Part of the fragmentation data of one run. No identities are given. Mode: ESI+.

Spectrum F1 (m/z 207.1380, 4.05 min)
67.0548 18
69.0703 6
79.0547 33
81.0704 17
91.0546 29
93.0702 100
94.0734 5
95.0495 7
95.0859 7
105.0701 17
107.0859 12
109.1012 6
115.9642 27
119.0856 16
121.1010 5
129.0700 8
133.1009 6
133.9746 6
145.1010 10
147.1168 72
148.1199 6
151.0753 7
161.1323 8
171.1167 22
176.0830 7
184.9690 17
189.1274 12
207.1378 13

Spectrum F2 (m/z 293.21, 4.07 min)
55.0549 47
67.0548 64
69.0702 40
71.0496 43
79.0545 49
81.0703 100
83.0859 34
85.0652 36
91.0544 42
93.0702 60
95.0495 63
95.0858 60
105.0702 47
107.0855 50
109.0650 37
109.1013 42
119.0856 51
121.1011 45
123.0804 34
131.0854 48
133.1010 37
137.0958 57
145.1005 34
149.0961 34
163.1116 39
205.1582 59
275.2003 50
293.2083 54

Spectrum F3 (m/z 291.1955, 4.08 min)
55.0549 22
57.0342 100
67.0548 43
69.0704 19
79.0547 35
81.0703 51
85.0652 23
91.0546 36
93.0701 43
95.0859 25
105.0701 39
107.0858 31
109.0650 48
117.0700 37
119.0857 45
121.1010 18
129.0698 20
131.0855 42
133.1012 23
135.0804 69
143.0854 20
145.1010 43
147.0804 28
149.0961 39
157.1011 23
159.1168 26
161.0959 24
217.1582 31

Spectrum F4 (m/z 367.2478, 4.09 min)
55.0549 48
57.0706 65
64.0566 34
67.0548 67
79.0547 53
81.0703 62
85.0652 51
91.0546 43
93.0702 53
95.0495 36
95.0857 50
105.0701 42
107.0493 60
107.0858 62
109.1013 50
119.0856 51
121.1012 36
125.0960 33
131.0854 36
133.1011 45
137.0960 100
145.1012 32
147.1164 41
149.0959 81
163.1116 87
175.1116 34
191.1426 33
275.2003 76

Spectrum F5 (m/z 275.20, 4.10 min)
55.0549 33
67.0548 34
69.0704 28
79.0547 31
81.0703 42
83.0859 17
91.0545 44
93.0702 39
95.0858 37
105.0701 73
107.0493 27
107.0858 31
109.1014 21
117.0699 18
119.0856 73
121.1012 26
131.0854 28
133.1011 85
135.0804 16
145.1012 35
147.1167 68
149.0958 26
159.1168 26
161.1323 26
163.1115 27
173.1325 16
257.1898 15
275.2003 100

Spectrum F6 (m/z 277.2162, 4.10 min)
55.0549 24
57.0705 39
67.0548 77
69.0705 28
79.0547 55
81.0703 70
83.0859 15
85.0652 28
91.0545 25
93.0702 96
95.0859 46
97.0649 13
105.0701 21
107.0857 79
109.1013 50
119.0856 23
121.1012 54
133.1010 31
135.1167 59
137.0961 19
147.1167 27
149.1322 41
151.1116 15
159.1169 19
161.1325 15
177.1270 21
259.2049 14
277.2159 100

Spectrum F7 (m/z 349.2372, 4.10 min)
55.0549 71
57.0341 32
57.0705 78
67.0548 86
69.0704 35
79.0547 87
81.0703 70
83.0859 30
85.0651 48
91.0545 57
93.0702 63
95.0858 47
97.1015 46
105.0700 68
107.0493 96
107.0857 93
109.1014 39
117.0700 32
119.0856 53
121.1012 35
125.0961 34
131.0855 46
133.1011 54
145.1009 39
147.1166 48
149.0958 100
163.1116 34
175.1115 39

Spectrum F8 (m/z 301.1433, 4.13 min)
81.0702 1
95.0856 1
145.0646 3
171.0802 2
183.0807 3
197.0959 1
199.0752 7
199.1116 10
213.1268 4
223.1117 7
241.1221 100
242.1255 7
301.1432 19

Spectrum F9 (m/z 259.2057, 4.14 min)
57.0706 69
67.0549 28
81.0704 35
85.0652 57
91.0545 31
93.0703 31
95.0859 53
105.0701 60
107.0857 26
117.0701 31
119.0856 45
121.1011 23
131.0856 46
133.1012 57
143.0855 33
145.1010 39
147.1168 64
157.1012 24
159.1168 100
161.1324 29
171.1169 26
173.1326 40
175.1480 28
185.1321 30
199.1481 24
201.1634 19
241.1948 43
259.2055 88

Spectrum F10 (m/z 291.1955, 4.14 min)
55.0549 43
57.0341 29
67.0548 49
79.0546 57
81.0703 73
83.0858 27
91.0545 39
93.0701 46
95.0859 32
97.1015 48
105.0701 42
107.0494 33
107.0858 44
117.0699 40
119.0856 100
121.0647 25
121.1013 25
125.0959 37
131.0854 45
135.0804 49
143.0853 24
145.1012 54
147.0802 76
149.0960 54
159.1166 23
161.0959 23
273.1842 44
291.1947 32

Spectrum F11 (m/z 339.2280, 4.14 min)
55.0547 1
69.0704 4
81.0702 3
95.0856 2
105.0701 2
113.0346 11
119.0854 2
123.1168 3
140.1429 5
147.1166 7
165.1275 6
166.1224 6
168.1381 13
182.1539 5
183.1493 3
210.1486 14
222.1499 4
225.1595 58
226.1627 3
229.1417 2
237.1608 4
253.1543 100
254.1591 5
283.1646 1
321.2172 9
339.2281 5

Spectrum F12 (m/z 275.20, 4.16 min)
55.0549 25
67.0548 29
69.0704 22
79.0547 26
81.0703 44
83.0859 15
91.0546 50
93.0702 32
95.0858 34
105.0701 82
107.0857 35
109.0648 12
109.1013 18
117.0699 13
119.0856 81
121.1011 21
131.0855 26
133.1011 100
135.1167 12
145.1009 31
147.1166 70
149.0959 18
159.1165 25
161.1323 19
163.1115 16
173.1321 15
257.1898 13
275.2002 94

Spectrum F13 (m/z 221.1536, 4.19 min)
55.0550 13
67.0548 26
69.0705 21
71.0496 11
79.0547 49
81.0704 37
91.0547 28
93.0703 100
95.0495 48
95.0859 26
97.0652 12
105.0701 31
107.0494 13
107.0858 76
109.0651 13
111.0442 10
117.0699 11
119.0857 40
121.1012 26
133.1010 13
143.0854 13
161.1322 55
163.1115 13
175.1481 11
179.1427 12
185.1325 22
203.1432 18
221.1536 84

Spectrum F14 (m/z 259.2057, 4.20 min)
57.0705 41
67.0547 21
69.0705 23
81.0703 30
85.0651 28
91.0546 26
93.0700 27
95.0858 40
105.0700 51
107.0857 22
117.0701 29
119.0857 37
121.1013 19
131.0854 36
133.1010 41
143.0856 28
145.1011 36
147.1167 56
157.1005 19
159.1167 74
161.1324 25
171.1165 25
173.1322 40
175.1479 18
185.1321 30
199.1476 23
241.1949 34
259.2054 100

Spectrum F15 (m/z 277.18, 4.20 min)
55.0549 19
57.0705 21
67.0548 59
69.0705 21
79.0547 41
81.0703 58
83.0860 20
85.0652 17
91.0546 16
93.0702 68
95.0859 43
105.0701 20
107.0858 51
109.1014 38
119.0856 18
121.1012 38
131.0856 11
133.1012 21
135.1168 44
137.0596 100
137.0958 11
147.1168 20
149.1325 28
151.1119 11
159.1166 13
161.1323 13
177.1269 16
259.2051 12

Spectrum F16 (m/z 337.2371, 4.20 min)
55.0549 38
67.0548 91
69.0704 60
79.0547 35
81.0703 100
83.0859 73
91.0546 34
93.0701 72
95.0858 76
99.0807 33
105.0699 39
107.0857 57
109.1012 50
111.0805 95
119.0856 46
121.1011 45
133.1010 64
135.1165 46
139.1117 27
147.1168 93
149.0957 49
149.1325 43
151.1114 29
161.1323 27
165.1273 76
210.1487 62
253.1547 59
277.2162 99

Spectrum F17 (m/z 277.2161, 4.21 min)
55.0549 10
57.0705 9
67.0548 22
69.0704 13
79.0547 18
81.0704 30
83.0861 9
85.0652 7
91.0547 7
93.0703 29
95.0859 20
105.0701 12
107.0858 25
109.0650 8
109.1014 14
111.0443 12
119.0857 12
121.1014 19
131.0853 6
133.1013 13
135.1169 21
137.0597 100
147.1167 13
149.1324 14
161.0957 6
161.1323 7
177.1272 7
277.2159 30

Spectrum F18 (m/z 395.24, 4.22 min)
57.0703 1
69.0703 1
79.0544 1
81.0700 2
83.0107 4
85.0651 1
93.0702 1
95.0859 2
96.0808 2
98.0967 100
99.0998 2
105.0700 2
109.1016 1
119.0853 2
159.1172 1
182.1539 16
187.0360 6
195.0993 1
235.1302 2
236.1340 4
295.1483 2
311.1166 52
312.1209 4
334.2078 8
335.1775 1
335.2163 8
353.1898 6
395.2383 12

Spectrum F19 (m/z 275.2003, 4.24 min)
55.0549 26
67.0547 41
69.0704 28
79.0546 33
81.0703 61
83.0859 19
91.0545 56
93.0701 51
95.0858 39
105.0700 90
107.0857 42
109.0649 17
109.1013 22
117.0700 17
119.0855 84
121.1012 29
131.0854 26
133.1010 100
135.1167 20
137.0595 28
145.1010 29
147.1166 72
149.0959 20
159.1165 25
161.1322 24
163.1114 15
173.1322 16
275.2001 72

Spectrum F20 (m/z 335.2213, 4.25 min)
55.0548 25
63.9065 43
63.9102 62
67.0546 39
69.0703 38
79.0545 26
81.0702 61
83.0857 25
91.0544 52
93.0701 59
95.0491 27
95.0858 60
105.0700 88
107.0490 25
107.0856 59
109.1012 53
117.0698 25
119.0856 72
121.1011 38
131.0852 35
133.1008 100
135.0802 25
145.1007 34
147.1163 65
159.1164 34
173.1324 26
257.1886 25
275.2000 80

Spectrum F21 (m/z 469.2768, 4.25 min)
64.0557 34
69.0702 4
81.0702 3
84.0811 3
114.0914 3
121.1008 4
133.1016 2
156.0383 2
157.1145 2
269.1344 41
270.1402 3
278.7534 2
283.1508 11
289.3156 3
290.7297 3
295.1508 28
353.2302 5
391.2441 16
409.2556 90
410.2570 12
461.4545 3
469.2767 100

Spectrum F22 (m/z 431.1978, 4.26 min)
65.0071 3
119.0602 2
195.0913 9
220.0866 100
221.0903 7
237.1132 21
313.1443 50
314.1472 6
431.1973 84

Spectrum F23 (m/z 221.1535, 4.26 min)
55.0548 6
67.0548 18
69.0705 7
79.0546 29
81.0703 18
83.0860 5
91.0545 20
93.0702 100
95.0494 8
95.0857 14
105.0701 14
107.0857 30
109.0649 5
117.0700 6
119.0855 30
121.1013 26
131.0854 5
133.1009 9
137.0959 6
143.0855 6
147.1165 6
159.1167 5
161.1322 34
174.9851 7
175.1478 12
185.1323 19
203.1429 13
221.1533 22

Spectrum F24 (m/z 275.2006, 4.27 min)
55.0548 26
67.0548 33
69.0705 28
79.0547 27
81.0704 45
83.0860 16
91.0546 59
93.0703 39
95.0859 30
105.0701 83
107.0858 33
109.0650 12
109.1015 19
117.0700 15
119.0857 83
121.1013 24
131.0855 28
133.1012 100
135.0808 13
145.1010 30
147.1167 71
149.0959 24
159.1169 28
161.1324 25
163.1117 15
173.1322 14
257.1908 13
275.2005 100

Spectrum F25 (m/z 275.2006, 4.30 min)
55.0549 27
67.0548 35
69.0704 32
79.0547 33
81.0703 52
83.0860 19
91.0546 58
93.0702 54
95.0859 39
105.0701 88
107.0857 46
109.1013 19
117.0701 18
119.0856 83
121.1013 32
131.0855 30
133.1012 100
134.1044 15
135.0804 14
135.1168 23
145.1012 28
147.1167 65
149.0958 19
159.1167 28
161.1322 21
163.1116 14
173.1322 16
275.2003 73

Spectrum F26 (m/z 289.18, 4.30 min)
55.0549 7
57.0342 19
67.0548 8
79.0547 7
81.0340 4
81.0703 6
83.0860 4
91.0546 5
93.0703 5
97.1016 5
105.0702 5
107.0494 6
107.0858 6
109.0650 4
109.1013 4
117.0701 4
119.0857 12
121.0649 6
131.0855 4
135.0805 9
147.0803 7
159.0804 28
161.0961 4
173.0963 5
215.1433 4
233.1535 10
271.1694 15
289.1795 100

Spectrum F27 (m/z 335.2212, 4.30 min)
55.0548 16
67.0547 27
69.0703 21
71.0495 6
79.0546 27
81.0701 33
83.0859 19
91.0545 46
93.0703 31
95.0859 21
97.1013 7
99.0445 14
105.0702 85
107.0857 21
109.1014 8
117.0701 7
119.0856 78
121.1011 20
131.0854 22
133.1011 100
145.1010 32
147.1165 56
149.0955 8
159.1167 20
161.1324 16
171.1173 7
275.2006 34
335.2184 58

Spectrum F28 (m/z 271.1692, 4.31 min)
55.0549 4
57.0341 6
67.0549 8
79.0547 5
81.0703 5
93.0700 5
95.0858 3
107.0856 3
109.1014 6
117.0700 5
119.0857 5
121.0648 6
121.1010 3
131.0857 3
135.0803 6
145.1012 5
157.1009 3
159.0803 100
160.0837 6
169.1009 3
173.0960 8
185.0960 11
197.0958 4
199.1117 3
211.1112 6
215.1430 6
253.1586 5
271.1690 65

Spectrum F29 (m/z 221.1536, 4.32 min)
55.0550 6
67.0548 16
69.0705 10
79.0547 32
81.0704 20
91.0546 24
93.0702 100
94.0735 6
95.0494 5
95.0858 15
105.0700 16
107.0858 42
117.0700 4
119.0857 29
121.1012 25
123.0804 4
131.0853 4
133.1012 10
143.0854 5
145.1012 4
159.1165 5
161.0959 4
161.1324 31
174.9845 4
175.1481 8
185.1325 12
203.1435 7
221.1535 20

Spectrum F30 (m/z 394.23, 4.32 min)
57.0704 4
67.0547 4
69.0703 3
71.9168 2
79.0546 3
81.0702 3
93.0704 2
98.0967 100
105.0698 2
107.0853 2
109.1010 3
117.0701 2
133.1012 3
137.0956 2
159.1167 2
182.1534 18
195.0991 10
221.1151 8
253.1275 2
261.1470 3
283.1139 2
311.1169 51
315.1849 6
333.2027 26
334.2043 7
335.1808 3
375.2111 3
394.2275 27

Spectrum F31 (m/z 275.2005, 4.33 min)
55.0549 25
67.0549 29
69.0705 25
79.0548 26
81.0704 45
83.0497 16
83.0860 14
91.0547 49
93.0703 36
95.0859 30
105.0702 84
107.0858 34
109.1015 18
117.0701 14
119.0857 79
121.1014 21
131.0856 27
133.1012 100
135.0804 11
145.1012 28
147.1168 59
149.0962 16
159.1169 28
161.1326 23
163.1116 15
173.1325 16
257.1901 12
275.2005 88

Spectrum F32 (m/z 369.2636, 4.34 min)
57.0341 17
57.0706 100
67.0549 50
69.0704 23
79.0547 27
81.0703 44
83.0858 16
85.0652 94
91.0544 16
93.0702 60
95.0859 51
97.1013 17
105.0699 17
107.0860 37
109.1014 31
119.0856 25
121.1013 30
131.0854 10
133.1011 22
135.1169 19
137.0962 52
147.1165 22
149.1322 25
159.1165 10
175.1478 27
177.1274 29
193.1586 23
277.2143 16

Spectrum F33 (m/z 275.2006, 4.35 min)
55.0549 29
57.0705 18
67.0548 38
69.0705 32
79.0547 38
81.0703 59
83.0496 16
83.0860 18
91.0546 56
93.0702 54
95.0859 43
105.0701 90
107.0857 40
109.1013 21
117.0699 19
119.0856 92
121.1013 29
131.0855 30
133.1011 100
135.0804 17
135.1168 16
145.1011 31
147.1167 65
149.0960 17
159.1167 31
161.1324 26
173.1324 19
275.2004 77

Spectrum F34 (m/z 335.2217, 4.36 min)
55.0548 18
67.0549 26
69.0704 26
79.0547 31
81.0704 48
83.0860 14
91.0547 45
93.0703 38
95.0858 40
105.0701 71
107.0859 38
109.1014 21
119.0857 72
121.1013 33
131.0856 22
133.1011 100
135.0802 24
135.1168 18
137.0959 16
145.1011 27
147.1166 51
149.0963 27
159.1169 26
163.1117 18
171.1167 16
173.1324 20
275.2005 65
335.2194 14

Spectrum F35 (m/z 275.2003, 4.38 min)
55.0549 25
67.0548 30
69.0704 29
71.0497 16
79.0546 28
81.0702 45
83.0858 15
91.0545 51
93.0701 40
95.0858 33
105.0700 85
107.0857 29
109.1012 17
117.0697 12
119.0856 86
121.1012 26
131.0854 24
133.1011 89
135.1171 11
145.1010 37
147.1166 84
149.0957 19
159.1165 31
161.1324 24
163.1113 20
173.1322 20
257.1893 18
275.2002 100

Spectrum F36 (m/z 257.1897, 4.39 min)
67.0548 12
93.0700 18
95.0859 19
105.0702 13
107.0856 20
109.1013 16
119.0856 20
121.1012 100
131.0854 22
133.1009 14
135.0802 17
143.0853 22
145.1009 51
157.1010 36
159.1166 37
169.1009 15
171.1166 28
173.1322 41
183.1167 23
185.1325 13
187.1114 13
197.1321 17
199.1478 46
201.1274 13
213.1633 17
215.1785 14
239.1789 26
257.1896 83

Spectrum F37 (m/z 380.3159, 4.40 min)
55.0549 23
67.0548 100
69.0705 45
79.0547 26
81.0704 51
83.0858 24
85.0651 18
93.0703 51
95.0859 32
97.1016 56
105.0700 19
107.0858 53
109.1014 65
119.0855 15
121.1019 21
123.1171 20
125.0961 55
133.1014 19
135.1166 31
145.1010 11
147.1168 20
149.1327 15
161.1325 13
189.1123 13
259.2060 12
277.2161 84
335.1803 13
353.1904 19

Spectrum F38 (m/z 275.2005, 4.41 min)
55.0549 48
57.0706 30
67.0548 55
69.0705 31
79.0547 52
81.0703 57
83.0859 20
85.0652 27
91.0546 59
93.0702 62
95.0859 39
105.0701 90
107.0493 57
107.0857 54
109.1013 29
117.0700 21
119.0856 79
121.1012 35
131.0855 35
133.1011 81
145.1010 34
147.1167 68
149.0959 53
159.1166 31
161.1324 26
163.1116 22
173.1323 27
275.2003 100

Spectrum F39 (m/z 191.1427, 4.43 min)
55.0548 3
67.0548 14
69.0703 4
79.0547 17
81.0703 25
83.0860 5
91.0546 25
93.0703 44
95.0492 4
95.0859 12
105.0702 11
105.9632 6
107.0856 19
109.0651 7
109.1016 3
117.0701 15
119.0855 4
121.0649 10
121.1012 9
131.0856 27
133.1012 9
135.0804 6
145.1012 10
147.1166 5
149.0960 4
149.1323 4
173.1324 22
191.1430 100

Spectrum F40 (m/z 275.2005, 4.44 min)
55.0550 32
57.0705 18
67.0548 40
69.0704 26
79.0547 40
81.0704 48
83.0496 30
91.0546 51
93.0703 43
95.0859 35
105.0701 74
107.0492 26
107.0858 36
109.1014 21
119.0857 71
121.1012 26
131.0856 31
133.1011 75
135.0805 18
145.1012 29
147.1167 61
149.0960 37
159.1165 29
161.1322 25
163.1114 25
173.1323 27
177.1269 19
275.2003 100

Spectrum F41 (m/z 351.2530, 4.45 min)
55.0549 22
57.0342 16
57.0705 20
67.0548 100
69.0704 15
79.0547 28
81.0703 48
83.0859 15
85.0651 22
91.0545 16
93.0702 44
95.0858 31
97.1015 23
105.0700 19
107.0857 59
109.1013 52
119.0856 18
121.1011 19
125.0961 15
131.0855 9
133.1011 20
135.1167 17
145.1005 9
147.1167 24
149.1327 14
159.1165 11
161.1322 11
259.2062 12

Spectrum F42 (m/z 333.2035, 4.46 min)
75.0320 5
76.0428 5
93.0703 6
95.0864 7
107.0856 6
109.1017 7
119.0859 6
333.2036 100

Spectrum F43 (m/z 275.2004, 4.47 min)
55.0548 41
57.0705 25
67.0547 58
69.0704 39
79.0546 55
81.0702 69
83.0495 23
85.0651 24
91.0545 60
93.0701 81
95.0857 50
105.0700 100
107.0856 60
109.1013 30
117.0699 23
119.0855 85
121.1011 49
131.0854 33
133.1010 94
135.1166 32
145.1008 35
147.1166 85
149.0958 29
159.1165 39
161.1324 30
163.1114 34
173.1321 24
275.2000 95

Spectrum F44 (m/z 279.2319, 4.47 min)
55.0549 22
57.0705 18
67.0548 51
69.0704 25
71.0496 29
79.0545 27
81.0703 100
83.0858 18
93.0701 67
94.0735 14
95.0858 90
105.0701 26
107.0856 46
109.1013 47
113.0962 17
119.0855 60
121.1012 82
123.1168 26
133.1011 39
135.1166 79
136.1201 16
145.1009 15
147.1163 24
149.0231 61
149.1325 19
159.1164 14
173.1322 22
175.1479 90

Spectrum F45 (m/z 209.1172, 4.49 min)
91.0544 4
105.0701 12
117.0699 4
117.9597 4
121.0648 16
133.0648 11
135.0804 10
137.0595 6
146.0725 7
147.0804 7
149.0596 5
149.0959 7
151.0754 16
162.0674 21
163.0751 12
165.0545 6
165.0909 12
166.0622 13
168.0780 7
177.0909 20
178.0987 79
179.0701 23
179.1028 7
181.0857 43
193.0858 77
194.0933 100
195.0971 7
209.1168 34

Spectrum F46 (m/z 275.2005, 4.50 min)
55.0549 24
64.0930 17
67.0548 23
69.0704 20
79.0547 26
81.0703 29
83.0860 15
91.0546 38
93.0701 30
95.0858 29
105.0701 76
107.0857 35
109.1014 15
117.0699 13
119.0856 64
121.0650 17
121.1012 20
131.0855 24
133.1011 84
145.1012 32
147.1167 70
149.0958 17
159.1166 28
161.1321 19
163.1114 18
173.1325 15
257.1902 14
275.2002 100

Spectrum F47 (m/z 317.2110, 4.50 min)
81.0703 32
93.0702 24
95.0858 27
105.0701 47
107.0858 67
109.1012 41
119.0856 100
121.1012 36
131.0855 30
133.1013 40
135.0804 27
145.1012 33
147.1170 24
149.0956 34
159.1169 36
161.0958 42
163.1117 24
165.0907 62
165.1273 25
171.1164 45
173.1329 26
197.1326 45
239.1783 27
257.1899 47
271.2054 25
281.1892 24
299.2010 39
317.2097 24

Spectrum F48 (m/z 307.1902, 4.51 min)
55.0549 18
57.0342 28
67.0548 22
79.0546 21
81.0704 38
83.0496 78
83.0861 12
91.0546 21
93.0702 29
95.0861 22
105.0704 19
107.0492 24
107.0856 24
109.0287 18
109.0650 18
109.1014 14
111.0442 100
117.0702 12
119.0853 21
125.0960 11
131.0855 14
133.1011 25
135.0806 28
145.1012 12
147.0805 15
159.1171 11
161.0963 16
289.1792 15

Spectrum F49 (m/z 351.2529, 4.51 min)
55.0549 18
57.0342 14
57.0706 10
67.0548 100
69.0705 18
79.0547 33
81.0703 48
83.0860 14
85.0652 12
91.0546 14
93.0702 40
95.0496 8
95.0859 30
97.1015 23
105.0701 20
107.0857 49
109.1014 49
119.0856 19
121.1014 16
125.0962 15
133.1012 21
135.1167 20
147.1168 20
149.1326 12
151.1113 8
161.1325 12
259.2051 13
277.2163 9

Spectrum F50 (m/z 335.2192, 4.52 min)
69.0705 2
79.0545 3
81.0704 3
93.0700 3
95.0859 3
98.0992 2
105.0699 2
107.0856 2
109.1016 2
111.0805 1
119.0857 3
121.1011 3
131.0847 2
133.1009 2
151.0501 3
163.1109 2
173.1330 3
196.1328 2
206.1176 2
231.1118 2
265.1640 4
317.2074 3
335.2190 100

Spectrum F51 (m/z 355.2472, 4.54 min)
55.0185 32
55.0549 37
67.0547 85
69.0704 70
79.0548 40
81.0703 94
83.0496 13
83.0859 33
91.0548 26
93.0701 89
95.0858 100
97.0651 28
97.1016 30
105.0700 29
107.0856 44
109.1014 78
111.0804 24
119.0856 54
121.1013 58
133.1005 35
135.1168 34
137.0959 97
139.1114 45
147.1168 34
149.1328 27
165.1272 22
177.1280 36
277.2152 31

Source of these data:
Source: Euphorbiaceae
Instrument: Q-Exactive Plus
Preparation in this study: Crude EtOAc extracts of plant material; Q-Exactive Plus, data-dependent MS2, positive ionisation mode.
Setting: New Caledonia
Method: Q-Exactive Plus, ddMS2, positive mode
Extract: ethyl acetate
Material: plant crude extract
Title: New Caledonian Euphorbiaceae part1
